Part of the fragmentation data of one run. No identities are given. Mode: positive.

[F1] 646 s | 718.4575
large (>15%): 101.0837,115.0596,117.0796,157.1080,175.1160,197.0956,233.1547,291.1942,337.0766 | small (<15%): 79.0606,87.0308,97.0480,118.0812,133.0711,186.1069,219.1421,226.9326,231.1441,237.1382,281.1564,351.2106,373.8874,379.2188,407.2581,424.2987,447.2495,463.2564,475.2770,477.2713,526.2996,555.8564,564.3129,637.3491,679.3994,711.3890,716.4791

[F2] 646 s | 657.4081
large (>15%): 115.0620,117.0776,157.1098,159.1219,166.1113,172.0882,175.1159,186.1057,215.1377,233.1535,263.1628,291.1909,313.1726,337.0747,339.0787,361.1880,389.2246,419.2305,424.2379,424.7390,447.2599,448.2626,477.2594,478.2711,487.2824,503.2816,505.2952,506.2993,535.3042,545.3099,563.3298,564.3437,593.3447,607.3448,621.3726,651.3793

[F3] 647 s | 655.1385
large (>15%): 337.1027,338.1057 | small (<15%): 117.0878,157.1204,175.1303,186.1215,233.1732,291.2154,339.1098,389.2493,447.2887,477.3055,505.3356,563.3769

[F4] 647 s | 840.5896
large (>15%): 99.0747,115.0691,117.0861,133.0840,157.1177,158.1214,175.1300,186.1191,188.1001,215.1454,233.1727,234.1710,252.1614,302.2135,311.2085,349.2558,430.9136,467.3105,579.8962,737.4953,837.9227,838.5685,840.5855 | small (<15%): 173.1161,235.1626,244.1596,273.1803,283.1670,325.2172,407.3024,447.2932,467.8127,637.4258,693.4639,793.5147,814.5577

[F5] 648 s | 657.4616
large (>15%): 99.0743,115.0713,117.0862,147.1006,157.1184,175.1299,179.1153,185.1141,186.1213,215.1412,226.9479,230.1452,233.1727,237.1566,291.2138,361.2142,380.2439,389.2527,402.2555,409.2686,409.7621,419.2588,424.2652,447.2905,453.2897,477.2974,482.8081,505.3340,535.3453,549.3621,563.3840,593.3881,621.4191,622.4195,651.4271,652.4350

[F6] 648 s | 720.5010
large (>15%): 87.0400,99.0765,115.0714,117.0879,157.1190,166.1249,172.1013,175.1307,186.1225,205.1479,215.1323,216.1309,233.1723,291.2110,317.2130,319.1713,337.1039,365.1343,389.2502,433.2676,435.2498,505.3323,535.3398,563.3836,620.4254,709.4567,710.4703 | small (<15%): 147.0951,234.1756,273.1871,373.2299,391.2284,463.2823,621.4169,637.4138,651.4620

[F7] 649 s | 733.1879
large (>15%): 99.0754,108.0833,115.0720,117.0871,157.1189,158.1247,175.1302,186.1179,215.1615,226.9509,233.1723,244.1611,291.2137,297.1832,349.2573,447.2920,479.2836,505.3342,563.3756,723.4830 | small (<15%): 97.0607,133.0821,159.1352,177.1115,197.1125,283.1681,305.1541,341.2206,363.1996,389.2440,407.2969,595.3707,621.4194,676.4727,679.4594,709.4728

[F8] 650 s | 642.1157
large (>15%): 115.0702,117.0871,157.1181,175.1296,186.1236,233.1719,234.1787,291.2126,380.7418,402.2589,402.7556,433.2809,447.2906,448.2962,467.3002,505.3307,549.3594,563.3787,607.3978,619.4056,621.4125,622.4230,639.1613 | small (<15%): 166.1248,215.1544,266.1725,337.1122,371.2393,373.2430,375.2320,431.2745,460.2885,479.2724,480.3236,491.3140,509.3092

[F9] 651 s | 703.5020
large (>15%): 365.1340 | small (<15%): 87.0388,99.0754,117.0854,157.1197,175.1292,176.1330,215.1599,233.1736,248.1620,291.2104,313.1950,331.2380,362.9215,366.1382

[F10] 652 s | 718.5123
large (>15%): 99.0762,101.0926,115.0715,117.0867,133.0821,157.1195,175.1297,186.1214,215.1422,233.1719,291.2136 | small (<15%): 87.0385,108.0799,159.1349,176.1291,197.1121,239.1452,316.1821,325.2089,349.2581,377.2119,389.2531,407.2984,432.2638,447.2962,477.3046,490.3112,521.3268,563.3790,621.4097,637.4124,665.4196,667.4286,679.4553,681.4428,695.4630

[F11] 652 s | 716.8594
large (>15%): 99.0751,115.0687,117.0870,133.0802,157.1182,175.1294,176.1332,233.1700,273.1979,291.2140,349.2541,621.4152,679.4569 | small (<15%): 87.0382,103.0714,159.1318,177.1080,186.1199,197.1074,215.1600,234.1732,235.1583,297.1916,389.2520,390.2532,405.2341,407.3013,431.2608,435.2563,447.2895,468.3063,493.3066,574.8932,609.3762,667.4221,709.4787

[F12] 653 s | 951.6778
large (>15%): 99.0745,115.0709,117.0877,157.1182,159.1326,175.1295,233.1718,237.1629,295.2010,331.2213,411.2836,665.4484,948.6878,949.7013,951.6828 | small (<15%): 179.1097,206.1302,208.1426,234.1846,273.1837,273.2217,277.2100,290.7165,302.7127,308.7295,309.2218,433.2617,440.2992,491.3632,498.3647,606.3882,644.4749,660.4904,680.4463,949.1970,950.1439

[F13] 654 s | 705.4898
large (>15%): 365.1340,366.1378 | small (<15%): 115.0720,117.0865,157.1187,175.1297,233.1718,291.2173

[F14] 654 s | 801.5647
large (>15%): 115.0712,117.0863,137.1036,157.1179,175.1293,177.1086,186.1216,213.1754,215.1588,226.9504,233.1727,244.1613,264.1794,267.1766,273.1884,291.2132,362.9256,389.2419,407.2977,439.2909,465.3410,483.3010,496.3231,505.3303,523.3798,554.8678,563.3704,619.4009,621.4153,679.4535,737.4990,795.5422,798.5395,799.5389,799.8642,801.5734

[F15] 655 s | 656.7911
large (>15%): 115.0709,117.0885,157.1199,175.1270,176.1336,205.1410,226.9463,233.1741,234.1768,244.1589,263.1792,273.1831,337.1006,338.1054,339.1094,340.1107,389.2424,409.2650,419.2575,433.2711,447.2962,467.3120,477.3087,491.3117,505.3317,535.3453,563.3766,621.4133,651.4219 | small (<15%): 157.0986,172.1034,277.1964,291.2140,510.3184,593.3991,607.4065

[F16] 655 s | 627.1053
large (>15%): 99.0760,115.0714,117.0876,157.1179,175.1290,177.1122,186.1214,197.1117,216.9191,226.9501,233.1692,234.1783,255.1507,273.1875,291.2168,302.2049,331.2201,337.1013,349.1889,365.1317,389.2430,390.2456,438.2826,438.7881,447.2895,448.2903,487.3322,505.3377,506.3403,562.3605,563.3710,564.3846,621.4124,623.4202,623.6538,625.4821

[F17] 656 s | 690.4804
large (>15%): 99.0770,108.0804,117.0869,151.0929,157.1187,175.1298,178.1183,197.1119,215.1585,224.1696,226.9487,233.1745,243.1525,291.2118,337.1034,349.2569,395.2463,405.2463,438.7996,446.2829,535.3445,579.3603,633.4529,679.4472 | small (<15%): 159.1347,231.1627,281.1866,295.2012,365.1204,389.2487,433.2792,447.2887,469.2957,522.3276,531.8872,545.3602

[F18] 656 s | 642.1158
large (>15%): 99.0757,108.0809,115.0713,117.0888,157.1186,175.1300,186.1224,197.1121,208.1351,214.1358,233.1726,244.1625,273.1811,295.1987,313.1946,331.2170,337.1033,375.2337,380.2451,389.2563,431.2856,431.7861,433.2730,447.2918,448.2908,460.3058,487.3282,491.3203,492.3176,503.3168,505.3357,506.3428,549.3604,563.3732,607.4036,621.4189

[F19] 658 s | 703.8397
large (>15%): 117.0868,175.1303,233.1725,365.1348 | small (<15%): 99.0768,115.0717,133.0808,157.1187,177.1106,186.1212,191.1250,197.1110,226.9501,234.1738,237.1594,244.1621,291.2170,313.1974,347.2030,366.1349,389.2494,419.2634,447.2939,477.2998,505.3399,563.3763,565.3572,579.3683,607.4051,618.4457,621.4233,623.4164,676.4885,681.4390

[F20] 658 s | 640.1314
large (>15%): 115.0720,117.0883,157.1199,175.1313,176.1291,179.1138,186.1179,208.1343,233.1715,244.1657,255.1560,291.2158,299.1804,331.2087,337.1027,344.2155,353.2502,365.1362,371.2463,375.2355,380.2475,389.2463,402.2617,433.2753,438.2885,447.2985,448.2972,460.3000,467.3056,491.3253,503.3124,505.3357,549.3612,563.3716,607.4036,621.4263

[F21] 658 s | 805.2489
large (>15%): 99.0756,115.0738,117.0870,157.1194,175.1294,186.1217,191.1278,215.1555,233.1721,234.1703,291.2149,331.2231,407.2930,409.2652,430.9092,695.4547,737.4980,795.5453,802.8783,803.2216,803.5491 | small (<15%): 133.0828,255.1513,273.1820,322.2034,332.2183,362.9340,475.8131,487.3210,496.3248,503.3203,532.8966,535.8846,625.9143,665.4793,738.5212

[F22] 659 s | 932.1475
large (>15%): 115.0716,117.0863,157.1194,175.1303,215.1440,233.1682,273.1854,302.2073,505.3423,621.4151,679.4636,680.4705,737.5025,929.1738,929.6712,930.1727,932.1459 | small (<15%): 99.0760,159.1339,244.1651,245.1673,251.1828,255.1531,291.2186,331.2241,389.2582,563.3756,621.4501,622.4343,735.4737,738.5027,795.5276,853.5900,911.6309,928.6531,929.8147

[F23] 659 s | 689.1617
large (>15%): 99.0767,115.0712,117.0868,133.0794,157.1184,175.1295,191.1254,201.1239,205.1378,215.1606,233.1727,273.1854,291.2135,347.2112,349.2509,371.2288,388.2389,405.2437,429.2750,447.2946,463.2827,475.3041,504.3205,505.3370,521.3301,563.3749,579.3636,621.4072,637.4117,651.4189,679.4476 | small (<15%): 313.1981,361.2260,438.2858,547.3519,680.4648

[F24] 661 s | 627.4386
large (>15%): 115.0695,117.0869,157.1181,175.1302,186.1201,197.1121,233.1713,244.1614,273.1820,302.2027,313.1926,331.2100,367.2654,371.2368,389.2498,409.2630,409.7637,429.2795,438.2834,447.2892,448.2937,467.3033,503.3152,505.3327,506.3404,525.3485,563.3715,564.3744,621.4172,622.4181,625.4738 | small (<15%): 215.1508,291.2122,380.2475,467.8113,496.8264

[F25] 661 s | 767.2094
large (>15%): 99.0741,115.0700,117.0874,157.1185,175.1280,177.1156,216.9162,226.9444,233.1700,253.1639,349.2512,381.2361,403.2452,410.2481,621.4095,764.5731,765.1883 | small (<15%): 145.0851,166.0871,197.1090,215.1588,239.1467,292.2290,331.2483,342.2252,355.2333,377.2219,406.7664,409.2729,417.2660,460.3065,461.7964,463.2946,704.5035,744.8483,745.4968

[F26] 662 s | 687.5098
large (>15%): 99.0761,108.0812,115.0734,117.0876,133.0829,137.0999,157.1183,158.1226,166.1244,175.1301,186.1183,191.1239,233.1710,234.1769,249.1692,273.1842,291.2136,331.2053,347.2028,388.2365,389.2505,405.2433,438.2852,447.2893,448.2955,463.2866,477.2981,521.3256,563.3726,579.3660,593.3873,621.4158,637.4120,679.4633 | small (<15%): 159.1354,173.1139

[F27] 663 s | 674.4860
large (>15%): 117.0883,157.1169,175.1301,233.1723,291.2148,337.1046,365.1350,447.2914,477.2953 | small (<15%): 108.0848,115.0733,163.0724,215.1378,226.9490,230.1409,244.1617,255.1490,259.1670,292.2192,349.2582,361.2208,375.2365,389.2482,407.2992,409.7600,419.2578,438.2863,487.3231,503.3104,505.3380,511.3396,548.3619,593.3832,621.4188,671.7012,672.5306

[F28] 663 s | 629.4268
large (>15%): 117.0867,157.1198,175.1290,186.1201,197.1109,215.1421,233.1704,247.8262,291.2136,313.1952,331.2072,337.1050,380.2449,389.2497,409.2670,409.7691,429.2846,438.2851,447.2896,448.2968,466.8008,467.3047,467.8072,496.3272,496.8342,503.3179,505.3368,506.3400,561.3638,563.3734,564.3750,621.4179,622.4229,626.4782,627.5026,629.4233

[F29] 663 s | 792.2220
large (>15%): 115.0710,117.0859,157.1174,175.1299,215.1604,233.1715,291.2166,349.2529,447.2913,679.4597 | small (<15%): 137.1055,177.1077,197.1122,206.1360,226.9533,230.1537,234.1808,255.1542,325.2166,331.2474,333.9088,337.0992,337.2524,420.8909,438.7941,456.3108,465.3318,479.3220,505.3459,528.3641,535.3430,576.3772,680.4607,720.9922,737.4987,767.5153

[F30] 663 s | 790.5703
large (>15%): 117.0873,157.1192,175.1310,215.1405,233.1743,244.1681,291.2120,349.2528,419.2543,445.2324,505.3304,536.3418,594.3826,737.5016,770.5068 | small (<15%): 201.1273,230.1501,253.1618,257.8296,267.1703,273.1848,281.1948,353.2220,361.2145,407.3120,438.2832,477.3073,479.8364,485.3451,507.3359,622.4159,646.4630,651.4260,665.4258,685.4678,788.8745

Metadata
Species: Mus musculus
Mass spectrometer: maXis
Run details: material: feces; strain: C57BL/6NHsd
Dataset: Letrozole Treated Mice Fecal Metabolome
